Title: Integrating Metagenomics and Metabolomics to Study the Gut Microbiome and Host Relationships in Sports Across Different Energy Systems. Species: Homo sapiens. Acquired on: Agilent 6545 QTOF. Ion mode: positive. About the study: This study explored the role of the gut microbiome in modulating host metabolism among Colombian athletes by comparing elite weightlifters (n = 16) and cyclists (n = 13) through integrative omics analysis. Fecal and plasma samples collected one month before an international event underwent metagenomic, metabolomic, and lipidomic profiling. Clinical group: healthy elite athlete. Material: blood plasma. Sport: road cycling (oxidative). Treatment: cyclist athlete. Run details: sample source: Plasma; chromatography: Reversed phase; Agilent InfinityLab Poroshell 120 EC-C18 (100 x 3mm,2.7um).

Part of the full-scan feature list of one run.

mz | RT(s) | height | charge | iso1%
882.493 | 835 | 3.5e3 | - | -
485.324 | 835 | 2.6e3 | - | -
502.327 | 835 | 2.2e3 | - | -
485.383 | 835 | 2.2e3 | - | -
750.499 | 835 | 1.8e3 | - | -
93.956 | 835 | 1.8e3 | - | -
614.484 | 835 | 1.7e3 | - | -
799.665 | 835 | 1.7e3 | 1 | 55
576.402 | 835 | 1.6e3 | - | -
448.351 | 835 | 1.6e3 | - | -
403.358 | 835 | 1.4e3 | - | -
531.365 | 836 | 2.8e3 | - | -
920.454 | 836 | 2.1e3 | - | -
620.494 | 836 | 1.8e3 | - | -
896.452 | 836 | 1.7e3 | - | -
121.072 | 836 | 1.4e3 | - | -
79.939 | 836 | 1.4e3 | - | -
807.632 | 836 | 1.4e3 | - | -
273.185 | 837 | 3.1e3 | - | -
419.353 | 837 | 1.4e3 | - | -
904.478 | 838 | 6.5e3 | 1 | 58
536.407 | 838 | 5.3e3 | 1 | 41
880.479 | 838 | 4.8e3 | - | -
479.371 | 838 | 3.6e3 | - | -
473.362 | 838 | 1.6e3 | - | -
98.972 | 838 | 1.6e3 | - | -
277.217 | 838 | 1.5e3 | - | -
924.487 | 838 | 1.4e3 | - | -
923.465 | 838 | 1.3e3 | - | -
798.599 | 839 | 2.3e3 | - | -
706.474 | 839 | 2.1e3 | - | -
491.374 | 839 | 2.1e3 | - | -
797.588 | 839 | 1.9e3 | - | -
799.537 | 839 | 1.4e3 | - | -
283.264 | 840 | 2.0e3 | - | -
932.507 | 840 | 1.8e3 | - | -
74.938 | 840 | 1.4e3 | - | -
304.318 | 840 | 1.4e3 | - | -
904.533 | 840 | 1.4e3 | - | -
450.321 | 841 | 4.7e3 | - | -
386.400 | 841 | 3.1e3 | - | -
429.337 | 841 | 2.4e3 | - | -
560.370 | 842 | 2.3e3 | - | -
584.489 | 842 | 1.6e3 | - | -
650.439 | 842 | 1.4e3 | - | -
662.448 | 843 | 2.2e3 | - | -
102.955 | 843 | 2.0e3 | - | -
393.320 | 843 | 1.4e3 | - | -
129.091 | 844 | 9.0e3 | - | -
107.086 | 844 | 8.2e3 | - | -
109.065 | 844 | 7.3e3 | - | -
169.086 | 844 | 7.2e3 | - | -
77.039 | 844 | 5.9e3 | - | -
247.133 | 844 | 5.5e3 | - | -
69.070 | 844 | 5.3e3 | - | -
117.055 | 844 | 5.2e3 | - | -
123.081 | 844 | 5.1e3 | - | -
135.080 | 844 | 5.0e3 | - | -
87.081 | 844 | 4.9e3 | - | -
69.034 | 844 | 4.9e3 | - | -
587.215 | 844 | 4.8e3 | - | -
57.070 | 844 | 4.7e3 | - | -
83.086 | 844 | 4.6e3 | - | -
99.081 | 844 | 4.5e3 | - | -
217.159 | 844 | 4.2e3 | - | -
251.128 | 844 | 4.2e3 | - | -
333.170 | 844 | 4.1e3 | - | -
81.070 | 844 | 4.1e3 | - | -
117.070 | 844 | 3.9e3 | - | -
99.045 | 844 | 3.9e3 | - | -
97.065 | 844 | 3.7e3 | - | -
335.186 | 844 | 3.5e3 | - | -
134.116 | 844 | 3.5e3 | - | -
117.091 | 844 | 3.5e3 | - | -
504.344 | 844 | 3.4e3 | - | -
187.112 | 844 | 3.3e3 | - | -
625.396 | 844 | 3.3e3 | 1 | 39
120.057 | 844 | 3.1e3 | - | -
103.075 | 844 | 2.9e3 | - | -
134.127 | 844 | 2.7e3 | - | -
150.112 | 844 | 2.7e3 | - | -
102.091 | 844 | 2.7e3 | - | -
115.076 | 844 | 2.6e3 | - | -
93.070 | 844 | 2.6e3 | - | -
543.343 | 844 | 2.6e3 | - | -
141.114 | 844 | 2.3e3 | - | -
509.321 | 844 | 2.3e3 | - | -
67.055 | 844 | 2.1e3 | - | -
60.045 | 844 | 2.1e3 | - | -
97.029 | 844 | 2.1e3 | - | -
55.055 | 844 | 2.0e3 | - | -
143.107 | 844 | 1.9e3 | - | -
129.055 | 844 | 1.8e3 | - | -
346.009 | 844 | 1.5e3 | - | -
194.118 | 845 | 4.4e3 | - | -
57.034 | 845 | 4.2e3 | - | -
141.091 | 845 | 3.5e3 | - | -
544.360 | 845 | 2.9e3 | - | -
91.054 | 845 | 2.5e3 | - | -
95.049 | 845 | 1.4e3 | - | -
574.374 | 845 | 1.4e3 | - | -
746.569 | 846 | 3.5e3 | - | -
297.083 | 847 | 8.7e3 | - | -
281.052 | 847 | 7.7e3 | - | -
371.102 | 847 | 5.8e3 | - | -
225.043 | 847 | 4.3e3 | - | -
488.344 | 847 | 1.8e3 | - | -
71.086 | 847 | 1.4e3 | - | -
447.347 | 848 | 4.7e3 | - | -
618.423 | 848 | 2.0e3 | - | -
450.366 | 848 | 1.6e3 | - | -
281.248 | 849 | 9.2e3 | 1 | 21
702.538 | 849 | 3.3e3 | - | -
299.259 | 849 | 2.9e3 | - | -
717.556 | 849 | 2.3e3 | - | -
441.357 | 849 | 1.5e3 | - | -
482.377 | 849 | 1.4e3 | - | -
441.297 | 849 | 1.4e3 | - | -
114.091 | 849 | 1.4e3 | - | -
344.263 | 850 | 5.9e3 | - | -
809.648 | 850 | 3.2e3 | - | -
298.365 | 850 | 1.5e3 | - | -
933.510 | 850 | 1.5e3 | - | -
577.409 | 850 | 1.4e3 | - | -
121.064 | 851 | 5.5e3 | - | -
864.490 | 851 | 1.7e3 | - | -
249.185 | 851 | 1.7e3 | - | -
556.443 | 851 | 1.3e3 | - | -
389.342 | 852 | 8.1e3 | - | -
465.357 | 852 | 5.8e3 | 1 | 26
407.351 | 852 | 5.4e3 | - | -
251.047 | 852 | 3.8e3 | - | -
658.511 | 852 | 3.7e3 | 1 | 57
281.154 | 852 | 3.7e3 | - | -
574.396 | 852 | 3.1e3 | - | -
209.012 | 852 | 2.0e3 | - | -
383.205 | 852 | 1.8e3 | - | -
105.034 | 852 | 1.6e3 | - | -
371.102 | 852 | 6.1e3 | - | -
225.043 | 852 | 4.9e3 | - | -
445.121 | 852 | 4.8e3 | - | -
355.070 | 852 | 3.9e3 | - | -
149.045 | 852 | 3.6e3 | - | -
425.364 | 852 | 3.1e3 | - | -
575.393 | 852 | 3.1e3 | - | -
485.353 | 852 | 3.0e3 | - | -
207.032 | 852 | 2.7e3 | - | -
446.121 | 852 | 2.5e3 | - | -
485.383 | 852 | 2.1e3 | - | -
502.329 | 852 | 2.0e3 | - | -
521.421 | 852 | 1.6e3 | - | -
230.248 | 852 | 1.4e3 | - | -
433.331 | 852 | 1.4e3 | - | -
335.295 | 853 | 7.6e3 | 1 | 26
374.304 | 853 | 6.4e3 | 1 | 32
541.388 | 853 | 5.9e3 | - | -
519.405 | 853 | 3.7e3 | - | -
223.169 | 853 | 3.4e3 | - | -
352.340 | 853 | 3.3e3 | - | -
104.062 | 853 | 2.9e3 | - | -
277.217 | 853 | 2.1e3 | - | -
352.357 | 853 | 1.9e3 | - | -
549.412 | 853 | 1.3e3 | - | -
614.485 | 854 | 4.5e3 | 1 | 52
798.601 | 854 | 3.0e3 | - | -
797.590 | 854 | 2.7e3 | - | -
788.556 | 854 | 2.6e3 | - | -
509.278 | 854 | 2.0e3 | - | -
807.632 | 854 | 1.9e3 | - | -
177.128 | 854 | 1.5e3 | - | -
177.112 | 854 | 1.5e3 | - | -
524.452 | 854 | 1.4e3 | - | -
716.557 | 854 | 1.3e3 | - | -
400.249 | 855 | 5.2e3 | - | -
557.381 | 855 | 3.6e3 | - | -
71.940 | 855 | 2.4e3 | - | -
473.324 | 855 | 2.0e3 | - | -
536.402 | 855 | 1.7e3 | - | -
762.646 | 855 | 1.7e3 | - | -
337.168 | 855 | 1.3e3 | - | -
314.270 | 856 | 3.2e3 | - | -
530.371 | 856 | 2.3e3 | - | -
272.222 | 856 | 2.0e3 | - | -
885.502 | 856 | 1.9e3 | - | -
132.102 | 856 | 1.7e3 | - | -
570.458 | 857 | 6.1e3 | 1 | 39
263.238 | 857 | 3.5e3 | - | -
479.371 | 857 | 3.0e3 | - | -
728.589 | 857 | 2.2e3 | - | -
799.539 | 857 | 2.1e3 | 1 | 72
797.654 | 857 | 2.0e3 | - | -
629.450 | 857 | 1.4e3 | - | -
509.382 | 858 | 7.2e3 | - | -
403.358 | 858 | 7.2e3 | 1 | 39
387.311 | 858 | 4.6e3 | - | -
326.306 | 858 | 4.0e3 | - | -
313.275 | 858 | 3.0e3 | - | -
848.592 | 858 | 2.0e3 | - | -
433.368 | 858 | 2.0e3 | - | -
821.588 | 858 | 1.6e3 | - | -
